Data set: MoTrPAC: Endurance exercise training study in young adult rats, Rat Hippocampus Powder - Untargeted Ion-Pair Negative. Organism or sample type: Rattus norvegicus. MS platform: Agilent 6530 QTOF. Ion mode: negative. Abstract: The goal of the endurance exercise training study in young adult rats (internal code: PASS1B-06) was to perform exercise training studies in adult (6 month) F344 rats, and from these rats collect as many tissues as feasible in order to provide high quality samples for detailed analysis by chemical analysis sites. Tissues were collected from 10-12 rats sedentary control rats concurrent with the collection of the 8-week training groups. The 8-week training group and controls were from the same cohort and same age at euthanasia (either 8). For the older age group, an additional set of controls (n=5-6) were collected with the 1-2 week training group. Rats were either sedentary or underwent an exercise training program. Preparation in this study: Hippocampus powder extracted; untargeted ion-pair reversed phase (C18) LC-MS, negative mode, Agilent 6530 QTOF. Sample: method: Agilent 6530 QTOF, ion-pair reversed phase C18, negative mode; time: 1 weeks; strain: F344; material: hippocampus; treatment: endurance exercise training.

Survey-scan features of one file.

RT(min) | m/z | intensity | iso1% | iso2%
17.35 | 836.632 | 1.3e3 | - | -
17.36 | 863.488 | 2.0e3 | - | -
17.36 | 780.517 | 1.4e3 | - | -
17.36 | 901.593 | 1.2e3 | - | -
17.36 | 1046.506 | 1.1e3 | - | -
17.36 | 854.583 | 1.1e3 | - | -
17.38 | 940.606 | 1.7e3 | - | -
17.38 | 962.539 | 1.3e3 | - | -
17.38 | 846.546 | 1.3e3 | - | -
17.41 | 495.299 | 9.8e2 | - | -
17.43 | 781.573 | 2.2e3 | - | -
17.43 | 778.505 | 1.1e3 | - | -
17.43 | 826.602 | 1.0e3 | - | -
17.45 | 726.625 | 1.0e3 | - | -
17.45 | 141.018 | 1.0e3 | - | -
17.46 | 680.972 | 1.1e3 | - | -
